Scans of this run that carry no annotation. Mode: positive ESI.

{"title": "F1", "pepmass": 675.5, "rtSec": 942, "peaks": [[657.5, 100], [639.5, 29], [621.6, 13], [449.4, 9], [461.4, 9], [515.4, 6], [405.4, 4], [603.6, 3], [265.2, 3], [497.4, 3], [431.4, 2]]}

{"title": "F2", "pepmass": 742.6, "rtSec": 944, "peaks": [[675.5, 100], [657.5, 75], [449.3, 16], [639.5, 11], [461.4, 5], [689.5, 3], [707.3, 3]]}

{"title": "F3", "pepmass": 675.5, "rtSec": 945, "peaks": [[657.5, 100], [639.5, 29], [461.5, 11], [449.4, 10], [621.5, 10], [515.5, 8], [405.3, 6], [265.2, 4], [331.4, 3], [603.5, 3], [497.6, 2], [387.5, 2], [407.4, 2]]}

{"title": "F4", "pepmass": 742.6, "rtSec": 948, "peaks": [[675.5, 100], [657.5, 85], [449.4, 17], [639.5, 13], [461.4, 7], [689.6, 4], [621.6, 3], [349.3, 2], [707.6, 2]]}

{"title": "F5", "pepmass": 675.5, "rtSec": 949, "peaks": [[657.5, 100], [639.6, 32], [449.3, 12], [461.4, 11], [621.6, 11], [515.4, 7], [265.2, 5], [405.4, 5], [349.2, 3], [487.4, 2], [603.5, 2]]}

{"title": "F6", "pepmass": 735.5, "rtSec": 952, "peaks": [[277.3, 100], [321.1, 42], [623.4, 42], [299.3, 26], [691.5, 23], [647.6, 22], [353.3, 20], [303.2, 17], [265.2, 15], [515.4, 14], [309.3, 14], [233.2, 14], [343.3, 13], [323.1, 13]]}

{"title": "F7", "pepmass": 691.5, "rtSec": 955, "peaks": [[277.3, 100], [321.3, 41], [579.4, 37], [647.5, 27], [233.2, 22], [603.4, 17], [303.3, 16], [275.3, 13], [279.2, 11], [471.3, 11], [309.2, 11], [299.3, 10], [265.1, 9], [221.1, 8]]}

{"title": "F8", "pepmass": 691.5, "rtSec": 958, "peaks": [[277.3, 100], [579.5, 69], [321.3, 42], [299.2, 28], [265.1, 26], [603.5, 25], [647.5, 24], [233.2, 24], [309.3, 19], [221.1, 18], [515.6, 17], [535.3, 17], [353.3, 15], [209.2, 13]]}

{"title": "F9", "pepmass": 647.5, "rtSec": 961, "peaks": [[277.3, 100], [535.5, 63], [321.3, 34], [559.5, 32], [603.6, 27], [233.2, 26], [403.4, 14], [309.2, 13], [447.3, 12], [323.2, 11], [235.2, 11], [343.3, 11], [221.2, 10], [265.2, 10]]}

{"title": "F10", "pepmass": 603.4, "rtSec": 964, "peaks": [[277.2, 100], [491.4, 99], [321.3, 51], [515.5, 31], [303.3, 24], [233.2, 21], [559.6, 21], [265.2, 15], [279.2, 14], [309.2, 13], [299.3, 12], [255.2, 11], [209.1, 11], [447.4, 11]]}

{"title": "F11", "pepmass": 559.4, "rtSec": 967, "peaks": [[447.4, 100], [277.2, 97], [321.2, 24], [359.2, 18], [471.3, 14], [255.2, 14], [233.2, 12], [235.1, 11], [515.5, 10], [177.1, 10], [221.2, 9], [265.1, 8], [403.3, 8], [303.3, 7]]}

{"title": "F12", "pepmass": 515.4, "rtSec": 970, "peaks": [[403.3, 100], [277.3, 30], [321.3, 28], [209.0, 10], [315.2, 10], [233.2, 8], [177.0, 7], [359.2, 7], [279.3, 6], [165.0, 5], [471.4, 5], [303.3, 5], [427.5, 4], [191.1, 4]]}

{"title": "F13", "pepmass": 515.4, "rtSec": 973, "peaks": [[403.3, 100], [321.3, 28], [277.3, 26], [209.0, 12], [315.2, 11], [233.3, 9], [471.3, 6], [177.0, 6], [359.2, 6], [165.0, 4], [221.1, 4], [303.4, 4], [427.3, 4], [279.2, 4]]}

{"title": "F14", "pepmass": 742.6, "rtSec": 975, "peaks": [[675.5, 100], [657.5, 91], [449.4, 21], [639.5, 14], [461.4, 8], [689.4, 4], [621.6, 3], [407.3, 2], [349.2, 2], [707.5, 2]]}

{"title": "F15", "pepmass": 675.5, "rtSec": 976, "peaks": [[657.6, 100], [639.6, 28], [449.3, 10], [461.5, 9], [621.6, 9], [515.4, 6], [405.4, 5], [265.3, 4], [497.4, 3], [487.5, 2]]}

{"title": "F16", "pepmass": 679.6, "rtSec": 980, "peaks": [[635.5, 100], [353.4, 57], [397.2, 55], [265.1, 53], [547.4, 50], [221.0, 49], [591.5, 40], [441.3, 39], [309.2, 35], [529.4, 27], [661.5, 21], [503.4, 17], [485.4, 16], [573.5, 15]]}

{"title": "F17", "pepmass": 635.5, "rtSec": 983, "peaks": [[591.5, 100], [547.5, 67], [353.3, 58], [265.1, 48], [309.3, 42], [221.1, 35], [397.3, 34], [485.3, 32], [327.2, 24], [503.5, 24], [529.4, 22], [415.5, 21], [371.3, 19], [617.5, 19]]}

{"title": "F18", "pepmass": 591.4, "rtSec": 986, "peaks": [[503.4, 100], [547.4, 91], [353.2, 65], [221.1, 65], [309.2, 45], [265.1, 40], [177.0, 38], [397.3, 33], [573.4, 23], [441.3, 19], [485.4, 18], [307.1, 16], [415.4, 13], [327.3, 13]]}

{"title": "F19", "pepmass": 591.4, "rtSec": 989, "peaks": [[503.4, 100], [547.4, 94], [353.3, 56], [177.0, 54], [265.1, 53], [309.1, 53], [221.1, 42], [371.3, 34], [397.3, 34], [459.4, 28], [327.1, 24], [573.4, 21], [283.3, 19], [485.5, 18]]}

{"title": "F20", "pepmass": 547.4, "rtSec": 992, "peaks": [[503.5, 100], [176.9, 92], [459.3, 90], [221.1, 77], [265.1, 62], [309.3, 60], [353.3, 53], [415.3, 42], [283.2, 27], [529.3, 26], [441.4, 26], [327.2, 22], [371.2, 20], [175.0, 19]]}

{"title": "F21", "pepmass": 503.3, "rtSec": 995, "peaks": [[177.0, 100], [459.4, 89], [415.4, 73], [265.1, 50], [309.2, 39], [353.3, 30], [221.1, 28], [397.3, 23], [371.3, 23], [327.3, 17], [283.2, 17], [485.4, 13], [174.9, 9], [239.2, 9]]}

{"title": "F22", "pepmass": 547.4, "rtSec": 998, "peaks": [[459.4, 100], [177.0, 91], [503.4, 86], [309.3, 61], [221.2, 56], [353.3, 49], [265.1, 46], [529.4, 36], [397.3, 30], [415.4, 27], [283.2, 24], [219.1, 20], [327.4, 20], [371.2, 15]]}

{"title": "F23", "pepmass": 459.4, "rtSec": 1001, "peaks": [[176.9, 100], [371.4, 66], [415.4, 65], [133.0, 61], [221.1, 44], [265.2, 40], [309.2, 33], [353.3, 21], [327.2, 16], [441.3, 14], [175.2, 12], [239.2, 12], [283.2, 11], [397.3, 7]]}

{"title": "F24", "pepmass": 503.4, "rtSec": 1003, "peaks": [[415.4, 100], [177.1, 97], [459.4, 90], [309.1, 53], [221.1, 51], [265.2, 45], [353.2, 30], [371.4, 24], [327.3, 24], [397.2, 22], [485.3, 18], [283.1, 16], [175.1, 13], [219.1, 13]]}

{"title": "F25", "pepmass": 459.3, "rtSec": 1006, "peaks": [[177.0, 100], [415.4, 76], [371.3, 53], [133.0, 50], [221.0, 41], [265.1, 37], [353.3, 33], [309.2, 32], [327.2, 22], [441.3, 13], [283.1, 13], [223.2, 10], [219.0, 8], [267.2, 8]]}

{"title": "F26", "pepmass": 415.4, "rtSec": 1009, "peaks": [[133.0, 100], [177.1, 78], [371.3, 59], [327.3, 48], [221.1, 39], [309.1, 31], [265.1, 28], [397.2, 20], [283.2, 10], [353.3, 10], [239.3, 6], [175.1, 6], [223.2, 5], [195.0, 4]]}

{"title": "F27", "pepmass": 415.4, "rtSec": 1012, "peaks": [[133.0, 100], [177.0, 91], [327.3, 66], [371.3, 57], [221.1, 56], [309.2, 30], [265.2, 29], [397.3, 17], [283.2, 15], [353.3, 10], [239.2, 10], [175.1, 8], [223.1, 5], [130.9, 3]]}

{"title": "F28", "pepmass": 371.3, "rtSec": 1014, "peaks": [[133.0, 100], [177.0, 97], [283.2, 51], [327.3, 38], [221.1, 32], [265.1, 27], [353.1, 19], [309.3, 8], [239.1, 5], [175.0, 4]]}

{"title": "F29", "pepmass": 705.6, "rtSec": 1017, "peaks": [[291.2, 100], [617.5, 50], [661.5, 40], [579.4, 31], [335.3, 27], [247.3, 26], [235.1, 21], [353.2, 21], [441.4, 20], [309.3, 19], [279.2, 18], [299.2, 14], [343.3, 12], [317.4, 12]]}

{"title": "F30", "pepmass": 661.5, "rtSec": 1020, "peaks": [[291.2, 100], [335.3, 29], [573.6, 23], [617.5, 22], [247.2, 22], [535.5, 22], [441.5, 13], [289.3, 12], [317.3, 12], [299.3, 11], [235.2, 11], [309.1, 10], [397.4, 9], [353.3, 9]]}

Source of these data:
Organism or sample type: Celastrus orbiculatus
Mass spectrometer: Thermo LTQ
Title: 20200424 Celastrace orbiculatus CBNU
Keywords: Dihydroagarofuran
Accession: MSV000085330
